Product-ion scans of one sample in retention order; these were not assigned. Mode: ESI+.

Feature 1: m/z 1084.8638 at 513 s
1) (1082.8411 19)
2) (1082.7644 19)
3) (1081.8280 62)
4) (1081.7500 51)
5) (1080.8212 100)
6) (1079.8201 71)
7) (882.7831 23)
8) (858.5840 27)
9) (741.4036 22)
10) (453.0033 24)
11) (427.3567 24)
12) (365.1403 30)
13) (320.2070 24)
14) (315.1855 27)
15) (295.2574 27)
16) (293.2180 23)
17) (269.2377 22)
18) (266.1442 22)
19) (251.1243 28)
20) (173.1537 22)
21) (115.1079 27)

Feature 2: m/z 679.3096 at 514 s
1) (677.5938 4)
2) (676.9325 4)
3) (667.5298 6)
4) (457.1087 3)
5) (406.1674 3)
6) (388.3012 3)
7) (385.3411 3)
8) (367.1410 8)
9) (366.1373 26)
10) (365.2252 4)
11) (365.1356 100)
12) (364.1404 3)
13) (340.1162 3)
14) (339.0951 4)
15) (338.1064 10)
16) (337.1036 51)
17) (303.1880 4)
18) (251.2094 3)
19) (237.1098 3)
20) (197.2318 3)
21) (185.1483 3)
22) (107.0873 3)

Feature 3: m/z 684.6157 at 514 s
1) (682.5201 27)
2) (668.5473 50)
3) (667.5290 100)
4) (407.3786 48)
5) (386.3564 25)
6) (385.3565 30)
7) (367.1400 33)
8) (366.1399 60)
9) (365.1310 27)
10) (339.2305 25)
11) (339.1124 58)
12) (338.1068 40)
13) (337.1096 34)
14) (309.1878 29)
15) (297.3165 32)
16) (253.2871 33)
17) (245.1403 35)
18) (231.1926 27)
19) (227.1325 28)
20) (167.1064 33)
21) (133.0837 35)
22) (111.1180 35)

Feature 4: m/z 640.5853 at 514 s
1) (637.4538 18)
2) (625.5132 31)
3) (624.5096 66)
4) (623.5097 100)
5) (451.8233 15)
6) (443.8336 16)
7) (400.2309 15)
8) (371.2191 21)
9) (367.2186 15)
10) (341.3404 21)
11) (325.1972 25)
12) (302.2125 19)
13) (231.1926 19)
14) (221.1360 20)
15) (214.1608 17)
16) (178.1203 15)
17) (177.1134 23)
18) (163.1465 15)
19) (153.0926 15)
20) (133.0861 31)
21) (117.0895 39)
22) (115.0738 14)

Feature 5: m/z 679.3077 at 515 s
1) (677.4628 4)
2) (367.1464 3)
3) (366.1391 21)
4) (365.1363 100)
5) (338.1073 11)
6) (337.1048 39)
7) (284.2706 2)

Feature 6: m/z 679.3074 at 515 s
1) (677.6096 4)
2) (677.4631 6)
3) (663.4475 3)
4) (647.3975 3)
5) (640.5425 3)
6) (537.3631 3)
7) (368.1454 3)
8) (367.1455 4)
9) (366.1407 32)
10) (365.1356 100)
11) (356.7911 3)
12) (338.1083 9)
13) (337.1050 68)
14) (317.1794 3)
15) (292.2961 3)
16) (283.2672 7)
17) (250.8975 3)
18) (191.1451 3)
19) (186.1317 3)
20) (180.0973 3)
21) (149.1333 3)
22) (121.0968 3)

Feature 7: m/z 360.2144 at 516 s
1) (164.0774 14)
2) (163.0750 100)
3) (106.0372 3)
4) (105.0341 36)

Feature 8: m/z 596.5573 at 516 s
1) (581.5450 6)
2) (581.4897 18)
3) (580.4855 46)
4) (579.4841 100)
5) (577.4704 7)
6) (537.4786 7)
7) (535.4617 6)
8) (403.3716 6)
9) (385.3660 14)
10) (341.3431 12)
11) (337.1078 8)
12) (328.2026 7)
13) (327.1990 36)
14) (320.7624 5)
15) (277.2136 7)
16) (239.1471 10)
17) (221.1368 7)
18) (178.1125 5)
19) (177.1123 17)
20) (133.0861 17)
21) (111.1154 6)
22) (105.0683 8)

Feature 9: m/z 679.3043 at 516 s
1) (677.4688 3)
2) (663.5144 3)
3) (598.1649 2)
4) (497.3271 2)
5) (421.2630 3)
6) (380.9515 2)
7) (367.1415 4)
8) (366.1960 2)
9) (366.1401 34)
10) (365.1361 100)
11) (339.1067 3)
12) (338.1096 7)
13) (337.1058 59)
14) (283.2677 5)
15) (268.1656 2)
16) (249.1497 2)
17) (243.1049 2)
18) (215.1303 2)
19) (207.1456 2)
20) (167.1091 2)
21) (141.1177 3)
22) (107.9635 3)

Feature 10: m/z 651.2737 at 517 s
1) (649.4222 8)
2) (648.4824 5)
3) (627.4172 5)
4) (617.5065 5)
5) (569.4781 5)
6) (471.0887 5)
7) (423.3467 5)
8) (385.3530 6)
9) (339.1173 13)
10) (338.1057 38)
11) (337.1051 100)
12) (320.3672 6)
13) (309.2732 5)
14) (270.9696 5)
15) (270.0768 6)
16) (269.2509 5)
17) (269.2247 5)
18) (231.1988 5)
19) (223.1085 5)
20) (161.1390 5)
21) (137.0939 5)
22) (103.0726 5)

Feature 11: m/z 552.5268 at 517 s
1) (550.3737 5)
2) (537.4646 9)
3) (536.4634 46)
4) (535.4578 100)
5) (534.4639 5)
6) (491.4315 6)
7) (447.4080 6)
8) (371.0860 5)
9) (341.3358 6)
10) (339.3260 4)
11) (307.2521 4)
12) (297.2361 5)
13) (283.1757 22)
14) (236.1710 4)
15) (221.1371 5)
16) (214.1516 5)
17) (187.1150 4)
18) (183.2118 5)
19) (177.1105 6)
20) (149.1279 4)
21) (139.1432 4)
22) (133.0869 12)

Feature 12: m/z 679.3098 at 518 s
1) (677.6186 4)
2) (677.4748 5)
3) (677.4294 2)
4) (676.4933 2)
5) (367.1433 3)
6) (366.1392 19)
7) (365.1365 100)
8) (339.1096 5)
9) (338.1084 12)
10) (337.1045 49)
11) (336.1837 2)
12) (321.2433 2)
13) (307.1476 2)
14) (283.2627 3)
15) (283.0436 2)
16) (243.0988 2)
17) (227.1963 3)
18) (175.0978 3)
19) (118.0986 2)

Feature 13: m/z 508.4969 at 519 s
1) (505.3310 6)
2) (493.3800 6)
3) (492.4327 41)
4) (491.4303 100)
5) (491.3683 6)
6) (491.3374 6)
7) (467.3524 6)
8) (466.3670 6)
9) (385.3666 6)
10) (342.3446 10)
11) (341.3403 9)
12) (239.1469 21)
13) (220.8631 6)
14) (214.1516 6)
15) (209.1161 6)
16) (195.1215 5)
17) (191.1066 6)
18) (177.1098 9)
19) (163.0704 5)
20) (147.1129 6)
21) (133.0852 11)
22) (126.1365 5)

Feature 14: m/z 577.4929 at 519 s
1) (574.4547 15)
2) (571.9078 16)
3) (569.9278 49)
4) (569.4362 53)
5) (568.9324 100)
6) (558.4393 19)
7) (482.3664 14)
8) (389.2578 16)
9) (365.1323 31)
10) (337.1026 25)
11) (299.2419 18)
12) (272.2015 20)
13) (269.7110 30)
14) (261.1217 25)
15) (243.1710 31)
16) (233.1727 27)
17) (227.1967 33)
18) (183.1142 16)
19) (173.1547 28)
20) (117.0908 36)
21) (115.1126 33)
22) (115.0739 14)

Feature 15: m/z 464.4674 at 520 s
1) (462.3736 4)
2) (450.4215 5)
3) (449.4038 5)
4) (448.4077 28)
5) (447.4039 100)
6) (427.3445 5)
7) (404.3787 4)
8) (393.8095 4)
9) (378.3133 4)
10) (366.1236 4)
11) (341.3399 8)
12) (322.9095 4)
13) (313.3217 6)
14) (251.2662 4)
15) (197.2207 5)
16) (195.1227 30)
17) (187.1068 5)
18) (177.1090 7)
19) (151.0934 8)
20) (133.0868 9)
21) (129.9883 5)
22) (106.0652 5)

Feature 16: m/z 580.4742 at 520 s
1) (578.9440 16)
2) (578.4501 53)
3) (577.9485 100)
4) (577.4484 54)
5) (572.9188 14)
6) (571.9170 20)
7) (571.4075 37)
8) (570.4360 13)
9) (569.9371 17)
10) (569.4375 26)
11) (568.9326 31)
12) (328.2636 7)
13) (327.7673 8)
14) (298.7441 11)
15) (243.1755 16)
16) (241.1960 8)
17) (233.1762 8)
18) (231.1940 13)
19) (214.1554 8)
20) (173.1543 18)
21) (117.0898 10)
22) (115.1115 12)

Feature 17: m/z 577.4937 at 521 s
1) (572.4174 8)
2) (571.9158 17)
3) (571.4130 26)
4) (570.4379 8)
5) (569.9415 33)
6) (569.4356 69)
7) (568.9326 100)
8) (327.7616 9)
9) (301.2166 6)
10) (299.2426 7)
11) (298.7431 14)
12) (289.2379 6)
13) (272.1950 7)
14) (269.7202 9)
15) (243.1746 10)
16) (241.1997 5)
17) (233.1798 11)
18) (231.1956 10)
19) (175.1312 6)
20) (173.1542 36)
21) (117.0902 17)
22) (115.1121 12)

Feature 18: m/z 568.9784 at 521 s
1) (463.3655 24)
2) (347.2767 32)
3) (330.2409 18)
4) (328.2625 25)
5) (327.7615 37)
6) (299.2396 18)
7) (298.7430 50)
8) (289.2393 19)
9) (272.1995 22)
10) (270.2224 40)
11) (269.7245 58)
12) (243.1727 19)
13) (233.1740 44)
14) (232.1987 21)
15) (231.1951 58)
16) (214.1575 24)
17) (193.1404 17)
18) (175.1336 21)
19) (174.1553 20)
20) (173.1525 100)
21) (117.0901 42)
22) (115.1125 50)

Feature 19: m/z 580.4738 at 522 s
1) (578.9541 23)
2) (578.4500 34)
3) (577.9504 100)
4) (577.4480 76)
5) (571.9141 17)
6) (571.4121 29)
7) (570.4361 11)
8) (569.9374 24)
9) (569.4346 47)
10) (568.9354 50)
11) (298.7408 7)
12) (289.2346 9)
13) (272.1974 7)
14) (270.2190 8)
15) (269.7198 11)
16) (243.1759 11)
17) (233.1746 10)
18) (231.1963 20)
19) (214.1537 9)
20) (173.1538 37)
21) (117.0904 8)
22) (115.1112 19)

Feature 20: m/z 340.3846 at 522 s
1) (338.1099 62)
2) (337.0944 7)
3) (336.2564 8)
4) (302.7001 7)
5) (270.3055 8)
6) (163.0758 100)
7) (142.9801 7)
8) (141.1625 7)
9) (131.0831 7)
10) (107.9635 8)
11) (105.0338 30)

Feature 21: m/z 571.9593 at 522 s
1) (570.4421 28)
2) (569.9390 49)
3) (569.4343 100)
4) (568.9329 83)
5) (356.7837 17)
6) (328.2641 19)
7) (301.2243 19)
8) (299.2387 17)
9) (298.7394 28)
10) (291.2198 18)
11) (289.2405 26)
12) (272.1942 55)
13) (269.7219 36)
14) (243.1791 30)
15) (241.2016 18)
16) (233.1744 19)
17) (231.1944 66)
18) (214.1540 21)
19) (175.1323 22)
20) (173.1540 85)
21) (117.0902 49)
22) (115.1113 45)

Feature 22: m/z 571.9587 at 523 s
1) (569.9406 35)
2) (569.4362 75)
3) (568.9296 36)
4) (540.4185 14)
5) (429.2775 18)
6) (387.2754 14)
7) (357.2823 15)
8) (301.2169 24)
9) (298.7422 20)
10) (290.2384 13)
11) (289.2390 19)
12) (270.2241 14)
13) (269.7175 46)
14) (251.1856 12)
15) (249.2030 12)
16) (243.1741 27)
17) (233.1744 30)
18) (231.1952 23)
19) (214.1533 30)
20) (174.1561 22)
21) (173.1539 100)
22) (115.1119 43)

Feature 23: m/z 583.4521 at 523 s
1) (581.9289 10)
2) (581.4282 22)
3) (580.9260 68)
4) (580.4263 100)
5) (579.9244 77)
6) (572.9165 5)
7) (572.4158 6)
8) (571.9116 18)
9) (571.4135 13)
10) (567.4584 4)
11) (359.7603 3)
12) (330.2387 6)
13) (301.7193 4)
14) (289.2318 4)
15) (272.1988 7)
16) (243.1778 10)
17) (231.1927 4)
18) (214.1551 7)
19) (174.1592 6)
20) (173.1546 12)
21) (117.0915 5)
22) (115.1102 8)

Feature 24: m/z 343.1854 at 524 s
1) (341.3570 9)
2) (341.2549 6)
3) (340.3537 12)
4) (295.7120 7)
5) (261.1116 6)
6) (224.1371 6)
7) (205.1245 6)
8) (164.0740 6)
9) (163.0748 100)
10) (107.0853 5)
11) (106.0369 4)
12) (105.0343 23)

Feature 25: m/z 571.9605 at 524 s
1) (570.4517 27)
2) (569.9385 66)
3) (569.4381 96)
4) (568.9368 59)
5) (552.4912 18)
6) (328.2605 35)
7) (327.7619 21)
8) (301.2168 20)
9) (298.7402 28)
10) (291.2175 18)
11) (289.2372 27)
12) (272.1992 45)
13) (269.7191 42)
14) (243.1752 48)
15) (233.1739 30)
16) (231.1958 45)
17) (214.1566 51)
18) (185.1335 25)
19) (174.1553 33)
20) (173.1550 100)
21) (117.0926 32)
22) (115.1124 52)

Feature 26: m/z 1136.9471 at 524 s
1) (1134.8538 33)
2) (1119.8607 44)
3) (1115.1318 49)
4) (1070.6826 54)
5) (993.6312 56)
6) (582.3893 54)
7) (419.2008 49)
8) (289.2452 51)
9) (253.2209 54)
10) (243.1360 54)
11) (231.1941 51)
12) (173.1553 59)
13) (117.0896 69)
14) (115.1123 100)

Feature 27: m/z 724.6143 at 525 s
1) (722.5166 14)
2) (721.3218 17)
3) (720.6520 13)
4) (557.3450 14)
5) (517.3616 13)
6) (453.2488 16)
7) (382.1071 18)
8) (381.1147 44)
9) (379.9470 12)
10) (339.3368 12)
11) (337.1024 20)
12) (289.1368 12)
13) (232.9068 14)
14) (229.2034 14)
15) (228.1968 13)
16) (227.2006 100)
17) (200.1698 21)
18) (199.1685 96)
19) (189.1656 12)
20) (131.0854 13)
21) (109.1048 14)
22) (95.0869 13)

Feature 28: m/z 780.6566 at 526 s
1) (778.6714 16)
2) (778.6098 13)
3) (778.5846 18)
4) (777.6234 17)
5) (777.5605 18)
6) (772.5797 14)
7) (745.2252 13)
8) (371.2773 13)
9) (366.1387 17)
10) (365.1341 100)
11) (338.1110 13)
12) (337.1022 13)
13) (318.0937 13)
14) (311.2290 12)
15) (307.2589 16)
16) (283.2654 13)
17) (231.1972 24)
18) (227.1976 20)
19) (173.1536 20)
20) (133.0966 13)
21) (117.0907 47)
22) (115.1134 29)

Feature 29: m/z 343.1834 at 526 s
1) (341.2708 13)
2) (327.1929 6)
3) (307.1823 6)
4) (264.1273 7)
5) (241.0076 5)
6) (217.0357 5)
7) (175.1030 6)
8) (168.9879 6)
9) (164.0800 7)
10) (163.0751 100)
11) (107.9656 6)
12) (106.0365 12)
13) (105.0339 51)

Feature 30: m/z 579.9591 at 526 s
1) (578.4534 41)
2) (577.9485 92)
3) (577.4473 100)
4) (572.4161 12)
5) (571.9140 21)
6) (571.4113 31)
7) (569.9319 21)
8) (569.4358 49)
9) (568.9356 46)
10) (560.5017 7)
11) (347.2830 7)
12) (327.7574 9)
13) (298.7390 8)
14) (270.2245 7)
15) (269.7185 12)
16) (243.1788 12)
17) (233.1735 16)
18) (231.1950 17)
19) (175.1333 7)
20) (173.1530 50)
21) (117.0911 10)
22) (115.1120 22)

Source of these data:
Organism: Homo sapiens
Mass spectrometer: maXis
Material: skin swab
Title: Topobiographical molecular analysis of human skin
